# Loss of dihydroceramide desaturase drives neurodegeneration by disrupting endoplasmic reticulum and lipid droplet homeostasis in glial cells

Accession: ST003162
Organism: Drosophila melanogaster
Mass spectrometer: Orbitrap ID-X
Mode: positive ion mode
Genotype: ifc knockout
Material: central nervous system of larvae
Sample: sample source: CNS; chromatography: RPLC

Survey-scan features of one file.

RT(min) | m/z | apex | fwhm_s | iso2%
6.03 | 604.363 | 1.6e6 | 8 | -
6.03 | 633.398 | 8.4e5 | 7 | 4
6.71 | 504.390 | 1.0e6 | 7 | 5
6.93 | 682.363 | 1.3e7 | 6 | 9
6.93 | 724.410 | 5.3e6 | 5 | 10
6.93 | 637.305 | 3.7e6 | 5 | 8
6.93 | 680.348 | 1.3e6 | 5 | -
6.93 | 710.394 | 1.1e6 | 5 | 11
6.94 | 654.332 | 8.4e6 | 5 | 8
6.94 | 738.426 | 4.5e6 | 5 | 11
6.95 | 674.463 | 5.0e5 | 5 | 10
6.95 | 702.494 | 8.8e5 | 6 | 12
7.57 | 714.605 | 7.3e5 | 6 | 11
7.57 | 732.616 | 6.0e5 | 6 | 12
7.72 | 440.410 | 8.7e6 | 8 | -
7.74 | 441.413 | 2.5e6 | 8 | 2
8.17 | 431.384 | 8.4e5 | 7 | 3
8.23 | 546.400 | 1.3e6 | 7 | 6
8.23 | 518.369 | 5.2e5 | 7 | 6
8.23 | 588.447 | 4.4e5 | 6 | 8
8.36 | 582.207 | 7.2e5 | 6 | 25
8.36 | 554.176 | 6.4e5 | 5 | 26
8.36 | 371.101 | 5.0e5 | 5 | 17
8.71 | 431.384 | 6.6e5 | 7 | -
9.14 | 706.474 | 3.7e5 | 5 | -
9.17 | 478.410 | 3.7e5 | 8 | -
9.28 | 684.461 | 4.8e5 | 5 | -
9.40 | 662.447 | 4.9e5 | 6 | -
9.55 | 640.434 | 5.2e5 | 6 | -
9.64 | 770.668 | 6.5e5 | 6 | 14
9.70 | 618.421 | 4.9e5 | 6 | -
9.85 | 596.408 | 4.6e5 | 6 | -
9.97 | 770.668 | 7.0e5 | 4 | -
9.97 | 788.678 | 5.8e5 | 4 | -
9.98 | 572.863 | 5.7e5 | 604 | -
10.02 | 550.881 | 6.5e5 | 13 | -
10.02 | 760.647 | 7.3e5 | 7 | -
10.02 | 743.640 | 4.3e5 | 7 | -
10.02 | 766.606 | 4.0e5 | 7 | -
10.03 | 341.305 | 8.5e5 | 7 | -
10.03 | 374.917 | 5.7e5 | 511 | -
10.03 | 726.845 | 4.2e5 | 9 | -
10.04 | 381.298 | 4.8e6 | 6 | 2
10.04 | 739.606 | 1.4e6 | 7 | 12
10.04 | 352.935 | 1.2e6 | 9 | -
10.04 | 359.316 | 7.6e5 | 7 | 3
10.05 | 747.592 | 1.9e6 | 7 | -
10.05 | 742.636 | 9.4e5 | 7 | -
10.05 | 765.602 | 8.1e5 | 7 | -
10.05 | 566.846 | 5.9e5 | 7 | -
10.05 | 573.226 | 5.5e5 | 10 | -
10.05 | 443.268 | 5.0e5 | 10 | 3
10.05 | 390.882 | 4.5e5 | 9 | -
10.05 | 801.576 | 4.1e5 | 8 | -
10.06 | 746.595 | 4.5e5 | 7 | -
10.07 | 769.647 | 5.9e5 | 8 | -
10.10 | 396.899 | 5.8e5 | 507 | 3
10.13 | 659.481 | 4.2e5 | 6 | -
10.15 | 418.881 | 4.0e5 | 232 | -
10.18 | 1086.729 | 3.9e5 | 6 | 24
10.22 | 637.468 | 4.7e5 | 6 | -
10.31 | 615.455 | 5.1e5 | 6 | -
10.35 | 1042.703 | 3.9e5 | 7 | 21
10.41 | 593.442 | 4.8e5 | 6 | -
10.49 | 571.429 | 4.9e5 | 6 | -
10.55 | 998.677 | 4.0e5 | 6 | 22
10.60 | 549.416 | 4.3e5 | 6 | -
10.67 | 468.441 | 3.9e6 | 8 | 5
10.68 | 628.195 | 1.3e6 | 6 | 33
10.68 | 656.226 | 6.7e5 | 6 | 35
10.71 | 527.403 | 3.9e5 | 6 | -
10.92 | 723.588 | 4.4e5 | 9 | 12
11.03 | 904.693 | 4.1e5 | 6 | 17
11.15 | 860.667 | 3.8e5 | 7 | 17
11.92 | 708.415 | 4.2e6 | 5 | 10
11.92 | 666.368 | 3.9e6 | 5 | 8
11.92 | 722.431 | 3.4e6 | 5 | 10
11.92 | 638.337 | 9.0e5 | 5 | 8
11.92 | 621.311 | 8.5e5 | 5 | 7
11.92 | 848.528 | 5.5e5 | 6 | 16
11.93 | 694.400 | 6.9e5 | 5 | 9
12.01 | 540.426 | 2.1e6 | 7 | 6
12.10 | 756.481 | 6.3e5 | 6 | 10
12.53 | 782.497 | 5.9e5 | 6 | 13
12.64 | 824.528 | 1.0e6 | 7 | 13
12.66 | 702.213 | 1.3e6 | 6 | 40
12.66 | 730.245 | 6.1e5 | 5 | -
12.83 | 732.481 | 5.7e5 | 7 | 11
12.86 | 702.507 | 4.1e5 | 8 | -
13.04 | 934.640 | 1.5e6 | 6 | 21
13.04 | 962.671 | 1.5e6 | 6 | 22
13.04 | 850.544 | 1.1e6 | 6 | 14
13.04 | 503.377 | 3.8e5 | 6 | 4
13.15 | 698.499 | 4.8e5 | 6 | 12
13.15 | 728.522 | 4.7e5 | 10 | -
13.15 | 740.546 | 4.0e5 | 6 | 14
13.23 | 758.497 | 8.0e5 | 6 | 12
13.28 | 751.619 | 4.6e5 | 8 | 12
13.31 | 850.544 | 1.2e6 | 6 | 14
13.43 | 754.538 | 2.1e6 | 8 | 12
13.55 | 876.559 | 2.0e6 | 6 | 15
13.55 | 881.515 | 4.0e5 | 6 | 15
13.57 | 599.503 | 3.7e5 | 6 | -
13.57 | 678.507 | 5.7e5 | 8 | 9
13.58 | 686.475 | 5.9e5 | 6 | 9
13.73 | 740.546 | 2.4e6 | 5 | 13
13.73 | 754.561 | 8.1e5 | 5 | 15
13.73 | 726.530 | 6.3e5 | 5 | 13
13.73 | 784.512 | 3.7e6 | 7 | 12
13.73 | 698.499 | 2.7e6 | 6 | 12
13.73 | 670.468 | 1.5e6 | 5 | 10
13.73 | 806.494 | 4.9e5 | 7 | 13
13.80 | 780.554 | 4.0e5 | 7 | -
13.84 | 704.522 | 1.1e7 | 8 | 10
13.84 | 712.491 | 1.7e6 | 6 | 11
13.85 | 726.504 | 6.0e5 | 7 | 10
13.89 | 604.497 | 6.9e5 | 6 | 6
13.90 | 517.392 | 1.1e6 | 6 | 6
13.90 | 562.450 | 7.9e5 | 6 | 6
13.90 | 618.513 | 4.1e5 | 5 | 7
13.96 | 809.517 | 8.7e5 | 6 | 13
13.96 | 831.499 | 6.7e5 | 7 | 14
13.96 | 854.575 | 5.2e5 | 6 | 16
13.97 | 826.544 | 2.4e6 | 6 | 13
13.97 | 549.488 | 9.1e5 | 6 | 8
13.97 | 766.561 | 7.3e5 | 5 | 14
13.97 | 696.483 | 5.2e5 | 5 | 9
13.98 | 724.514 | 1.0e6 | 5 | 12
14.10 | 1461.071 | 5.8e5 | 5 | -
14.10 | 928.484 | 5.5e5 | 8 | -
14.11 | 774.575 | 5.9e5 | 6 | 12
14.12 | 730.538 | 5.3e7 | 8 | 12
14.12 | 752.520 | 2.8e6 | 7 | 10
14.12 | 788.591 | 5.7e5 | 7 | -
14.12 | 1460.067 | 5.4e5 | 5 | -
14.16 | 734.496 | 1.0e6 | 7 | 11
14.16 | 625.411 | 4.3e5 | 6 | -
14.17 | 704.550 | 5.7e5 | 5 | 10
14.18 | 648.487 | 3.3e6 | 5 | 2
14.18 | 603.429 | 1.9e6 | 5 | 6
14.18 | 690.534 | 1.2e6 | 6 | 9
14.18 | 852.559 | 4.5e6 | 13 | 13
14.19 | 575.504 | 1.2e6 | 14 | 8
14.19 | 835.533 | 1.2e6 | 13 | -
14.19 | 554.442 | 7.1e5 | 6 | -
14.19 | 857.515 | 8.0e5 | 12 | 13
14.20 | 880.591 | 6.9e5 | 12 | -
14.20 | 738.507 | 3.7e5 | 5 | 12
14.21 | 751.619 | 4.3e5 | 7 | 16
14.25 | 776.232 | 1.5e6 | 6 | 49
14.25 | 804.264 | 7.2e5 | 6 | 48
14.27 | 203.085 | 1.1e6 | 2 | -
14.27 | 203.081 | 7.0e5 | 2 | -
14.27 | 684.458 | 3.7e5 | 6 | 14
14.28 | 662.476 | 4.3e6 | 7 | 14
14.33 | 568.457 | 2.4e6 | 6 | 7
14.37 | 635.512 | 7.4e6 | 7 | 8
14.37 | 657.494 | 6.8e5 | 7 | -
14.37 | 805.570 | 3.7e5 | 7 | -
14.38 | 760.512 | 9.3e6 | 6 | 11
14.38 | 782.494 | 1.0e6 | 7 | 12
14.47 | 778.536 | 9.7e5 | 6 | 13
14.49 | 756.553 | 2.3e7 | 8 | 12
14.50 | 800.591 | 4.3e5 | 5 | 16
14.50 | 814.607 | 3.9e5 | 6 | 13
14.50 | 880.581 | 4.8e5 | 6 | 5
14.51 | 737.604 | 6.7e5 | 7 | -
14.51 | 601.519 | 6.2e5 | 6 | -
14.51 | 883.530 | 5.5e5 | 7 | -
14.52 | 906.606 | 5.0e5 | 6 | 19
14.52 | 878.575 | 3.3e6 | 6 | -
14.52 | 861.549 | 6.9e5 | 6 | 15
14.53 | 547.472 | 4.2e5 | 6 | -
14.53 | 688.491 | 1.7e7 | 6 | 10
14.53 | 710.473 | 1.3e6 | 8 | 10
14.54 | 732.455 | 3.7e5 | 8 | 12
14.60 | 459.387 | 5.7e5 | 6 | -
14.63 | 718.538 | 9.8e5 | 7 | -
14.65 | 531.431 | 7.6e5 | 1 | -
14.66 | 606.492 | 4.3e5 | 8 | -
14.67 | 764.543 | 4.0e5 | 6 | -
14.67 | 1100.766 | 5.4e5 | 5 | -
14.68 | 618.512 | 6.2e7 | 8 | 7
14.68 | 632.528 | 5.1e7 | 8 | 8
14.68 | 1106.865 | 1.3e7 | 5 | 25
14.68 | 604.497 | 9.7e6 | 8 | -
14.68 | 1078.833 | 4.9e6 | 5 | 25
14.68 | 590.481 | 1.1e6 | 7 | -
14.68 | 1105.844 | 4.0e5 | 5 | -
14.68 | 531.407 | 2.5e8 | 7 | 6
14.68 | 577.469 | 3.3e7 | 8 | -
14.68 | 578.461 | 3.2e6 | 7 | -
14.68 | 569.364 | 1.9e6 | 9 | -
14.68 | 513.397 | 4.9e5 | 4 | -
14.69 | 1061.807 | 2.7e7 | 5 | 26
14.69 | 1083.789 | 1.4e7 | 5 | 28
14.69 | 606.504 | 8.4e5 | 8 | -
14.70 | 588.465 | 7.3e5 | 6 | -
14.70 | 1099.763 | 7.2e5 | 6 | -
14.70 | 553.390 | 1.2e7 | 9 | 5
14.70 | 579.465 | 1.4e6 | 7 | -
14.70 | 646.544 | 8.7e5 | 7 | -
14.70 | 635.527 | 8.0e5 | 7 | -
14.70 | 345.209 | 6.7e5 | 6 | -
14.70 | 570.367 | 6.3e5 | 8 | -
14.70 | 1316.927 | 4.0e5 | 4 | 54
14.70 | 591.485 | 3.9e5 | 8 | -
14.71 | 576.465 | 9.2e7 | 8 | -
14.71 | 578.472 | 5.6e6 | 8 | -
14.71 | 575.445 | 5.5e6 | 10 | -
14.71 | 605.500 | 3.5e6 | 9 | -
14.71 | 589.461 | 2.8e6 | 10 | 8
14.71 | 534.417 | 1.8e6 | 6 | -
14.71 | 531.431 | 1.5e6 | 2 | -
14.71 | 618.542 | 4.6e5 | 7 | -
14.73 | 531.388 | 5.2e5 | 3 | -
14.74 | 808.510 | 5.6e5 | 8 | -
14.76 | 786.528 | 7.5e6 | 8 | 12
14.76 | 698.499 | 9.0e5 | 5 | 14
14.77 | 726.530 | 1.3e6 | 5 | 14
14.78 | 764.543 | 3.9e5 | 4 | -
14.78 | 674.556 | 1.6e6 | 4 | 11
14.78 | 379.336 | 6.1e5 | 4 | -
14.78 | 601.519 | 4.3e5 | 5 | 12
14.79 | 878.575 | 1.4e6 | 4 | 16
14.79 | 768.577 | 6.4e5 | 5 | -
14.80 | 564.429 | 7.1e6 | 5 | 5
14.80 | 782.569 | 4.5e6 | 13 | 13
14.81 | 569.385 | 1.6e6 | 5 | 5
14.81 | 659.512 | 1.1e6 | 5 | 8
14.81 | 547.403 | 6.8e5 | 5 | 7
14.81 | 592.460 | 9.0e6 | 5 | 6
14.81 | 634.507 | 1.1e6 | 5 | 9
14.81 | 648.523 | 6.3e5 | 5 | -
14.81 | 591.440 | 3.7e5 | 5 | -
14.84 | 744.554 | 1.2e6 | 8 | 14
14.85 | 714.507 | 9.3e6 | 6 | 11
14.86 | 736.489 | 8.3e5 | 6 | 11
14.98 | 786.528 | 6.2e5 | 7 | 14
15.02 | 392.331 | 4.0e5 | 6 | 5
15.11 | 714.507 | 8.6e6 | 7 | 10
15.11 | 706.538 | 2.7e6 | 7 | -
15.11 | 736.489 | 1.1e6 | 7 | 10
15.27 | 768.577 | 7.1e6 | 5 | 14
15.27 | 782.593 | 2.5e6 | 5 | 16
15.27 | 754.561 | 1.5e6 | 5 | 12
15.27 | 739.525 | 9.6e5 | 5 | -
15.28 | 726.530 | 7.9e6 | 5 | 12
15.28 | 698.499 | 6.4e6 | 5 | 12
15.28 | 681.472 | 9.2e5 | 5 | 11
15.28 | 725.510 | 6.1e5 | 5 | -
15.30 | 762.504 | 5.2e5 | 7 | -
15.31 | 740.522 | 5.5e6 | 7 | 12
15.31 | 1413.018 | 5.7e5 | 4 | 49
15.31 | 859.530 | 4.2e5 | 8 | -
15.32 | 732.590 | 5.5e5 | 6 | -
15.32 | 882.606 | 3.9e5 | 8 | 20
15.33 | 854.575 | 2.5e6 | 7 | 13
15.33 | 790.606 | 1.2e6 | 7 | -
15.33 | 837.548 | 7.6e5 | 7 | 16
15.33 | 819.658 | 5.7e5 | 7 | -
15.33 | 1472.068 | 3.9e5 | 4 | 37
15.33 | 577.519 | 8.0e5 | 7 | 10
15.33 | 777.594 | 7.7e5 | 7 | -
15.34 | 1464.099 | 2.3e6 | 5 | 42
15.34 | 930.499 | 5.9e5 | 10 | -
15.34 | 754.535 | 5.2e6 | 8 | 11
15.35 | 732.553 | 1.0e8 | 7 | 11
15.35 | 833.674 | 4.5e5 | 7 | 18
15.36 | 776.591 | 1.6e6 | 7 | -
15.36 | 770.509 | 4.7e5 | 7 | -
15.40 | 839.513 | 5.1e5 | 11 | -
15.43 | 545.423 | 7.3e5 | 6 | 4
15.45 | 590.481 | 6.8e5 | 5 | 8
15.45 | 632.528 | 4.8e5 | 5 | 11
15.46 | 661.528 | 5.6e5 | 6 | -
15.49 | 885.546 | 5.3e5 | 6 | -
15.50 | 908.622 | 5.1e5 | 6 | 22
15.51 | 880.590 | 3.6e6 | 6 | 15
15.51 | 664.491 | 1.1e6 | 7 | 12
15.52 | 762.527 | 3.5e6 | 8 | -
15.52 | 802.606 | 2.0e6 | 8 | 14
15.52 | 863.564 | 8.2e5 | 6 | 16
15.52 | 603.535 | 7.9e5 | 5 | 10
15.52 | 845.674 | 7.6e5 | 7 | 18
15.52 | 1490.113 | 6.3e5 | 4 | 49
15.53 | 759.604 | 6.1e5 | 6 | -
15.54 | 758.569 | 1.4e8 | 7 | 12
15.54 | 763.531 | 1.6e6 | 8 | -
15.54 | 956.514 | 6.6e5 | 10 | 15
15.55 | 780.551 | 6.0e6 | 8 | 13
15.55 | 859.689 | 5.7e5 | 8 | -
15.55 | 796.525 | 5.5e5 | 7 | 19
15.55 | 865.528 | 5.4e5 | 10 | -
15.55 | 781.052 | 4.3e5 | 6 | -
15.56 | 850.251 | 1.5e6 | 6 | 59
15.56 | 816.622 | 1.5e6 | 12 | -
15.57 | 784.509 | 4.4e5 | 9 | -
15.57 | 878.282 | 4.7e5 | 6 | 57
15.57 | 764.534 | 4.6e5 | 8 | -
15.68 | 832.507 | 4.4e5 | 11 | 14
15.70 | 810.525 | 2.0e6 | 9 | 13
15.70 | 833.601 | 1.2e6 | 7 | -
15.70 | 603.535 | 1.1e6 | 7 | -
15.71 | 788.543 | 3.9e7 | 6 | 13
15.71 | 1238.842 | 3.9e6 | 5 | 37
15.71 | 1210.812 | 2.7e6 | 4 | 37
15.71 | 1448.068 | 9.4e5 | 5 | 40
15.72 | 1478.042 | 1.8e6 | 4 | 40
15.73 | 747.573 | 3.9e5 | 7 | -
15.73 | 690.507 | 5.1e7 | 6 | 10
15.73 | 1380.005 | 1.5e6 | 5 | 40
15.73 | 549.488 | 1.5e6 | 6 | 9
15.73 | 1237.823 | 7.5e5 | 5 | -
15.73 | 735.564 | 5.1e5 | 6 | 13
15.73 | 778.615 | 3.7e5 | 6 | -
15.74 | 1251.838 | 4.2e5 | 6 | 32
15.74 | 746.569 | 8.4e5 | 8 | -
15.75 | 777.612 | 7.8e5 | 6 | -
15.75 | 791.627 | 6.7e5 | 6 | -
15.76 | 712.489 | 2.2e6 | 9 | 11
15.78 | 734.471 | 4.3e5 | 9 | -
15.82 | 531.408 | 6.8e5 | 3 | 6
15.83 | 807.570 | 4.6e5 | 8 | -
15.85 | 806.567 | 8.8e5 | 8 | -
15.88 | 842.638 | 5.4e5 | 9 | 12
15.88 | 784.585 | 2.0e7 | 10 | 13
15.88 | 828.622 | 8.0e5 | 6 | 16
15.91 | 1454.018 | 5.0e5 | 6 | 43
15.92 | 761.580 | 4.4e5 | 12 | 11
15.93 | 716.522 | 5.6e7 | 11 | 11
15.93 | 738.504 | 3.0e6 | 15 | -
15.93 | 1432.036 | 2.2e6 | 4 | 40
15.93 | 575.503 | 1.2e6 | 11 | 8
15.93 | 1379.057 | 1.0e6 | 5 | 37
15.93 | 803.627 | 8.4e5 | 12 | 16
15.93 | 522.524 | 7.0e5 | 5 | 8
15.93 | 817.643 | 6.9e5 | 13 | 17
15.93 | 663.543 | 1.6e7 | 6 | 9
15.95 | 685.525 | 1.0e6 | 7 | -
15.97 | 686.529 | 4.0e5 | 7 | -
16.00 | 746.569 | 2.5e6 | 8 | 12
16.03 | 739.507 | 1.3e6 | 15 | -
16.03 | 700.528 | 5.6e5 | 6 | 11
16.05 | 760.486 | 7.4e5 | 15 | -
16.20 | 772.585 | 9.6e5 | 7 | 14
16.20 | 1484.067 | 4.0e5 | 5 | 51
16.21 | 742.538 | 2.0e7 | 6 | 12
16.21 | 764.520 | 2.3e6 | 7 | 12
16.21 | 786.502 | 7.0e5 | 8 | 13
16.22 | 531.408 | 4.4e5 | 2 | -
16.24 | 702.588 | 1.4e6 | 5 | 11
16.24 | 724.570 | 6.7e5 | 5 | 10
16.28 | 512.504 | 9.4e5 | 6 | -
16.32 | 534.501 | 5.0e5 | 36 | -
16.38 | 704.522 | 1.3e6 | 6 | 10
16.45 | 734.569 | 2.4e6 | 7 | 12
16.46 | 742.538 | 6.3e6 | 6 | 12
16.46 | 764.520 | 8.5e5 | 6 | 14
16.55 | 730.538 | 1.0e6 | 7 | -
16.56 | 882.606 | 5.1e5 | 6 | -
16.61 | 760.584 | 1.0e8 | 7 | 13
16.61 | 783.570 | 3.2e6 | 7 | -
16.61 | 818.638 | 1.5e6 | 6 | -
16.61 | 847.689 | 5.3e5 | 7 | -
16.61 | 958.530 | 5.1e5 | 9 | 16
16.61 | 804.622 | 1.8e6 | 6 | 13
16.61 | 676.527 | 1.4e6 | 6 | 10
16.61 | 798.540 | 7.1e5 | 6 | -
16.62 | 782.566 | 6.9e6 | 7 | -
16.62 | 784.573 | 8.6e5 | 7 | -
16.62 | 783.068 | 5.5e5 | 6 | -
16.62 | 850.554 | 4.5e5 | 8 | -
16.62 | 761.620 | 3.8e5 | 6 | -
16.63 | 867.544 | 7.5e5 | 9 | 14
16.63 | 861.705 | 4.4e5 | 7 | -
16.65 | 924.269 | 1.1e6 | 6 | 69
16.65 | 952.301 | 4.2e5 | 6 | 66
16.75 | 550.629 | 1.3e6 | 12 | -
16.76 | 790.559 | 4.3e6 | 7 | 14
16.77 | 786.600 | 6.7e7 | 7 | 13
16.77 | 844.653 | 1.1e6 | 6 | 15
16.77 | 808.582 | 4.1e6 | 7 | 14
16.77 | 830.638 | 1.4e6 | 6 | 15
16.77 | 812.541 | 6.3e5 | 7 | 14
16.77 | 873.705 | 3.8e5 | 6 | 20
16.80 | 692.522 | 9.4e5 | 6 | 10
16.80 | 893.560 | 5.7e5 | 9 | -
16.82 | 1194.816 | 2.9e6 | 5 | 35
16.82 | 1222.847 | 2.8e6 | 5 | 38
16.82 | 1235.843 | 4.5e5 | 5 | 36
16.83 | 1221.828 | 7.5e5 | 5 | -
16.87 | 689.559 | 5.3e5 | 6 | -
16.89 | 702.543 | 7.1e5 | 6 | 11
16.91 | 762.502 | 8.2e5 | 6 | 12
16.93 | 830.638 | 5.7e5 | 5 | 14
16.96 | 740.520 | 4.9e6 | 9 | -
16.96 | 756.493 | 3.8e5 | 8 | -
16.97 | 718.537 | 1.3e8 | 6 | 11
16.97 | 819.658 | 1.9e6 | 7 | 15
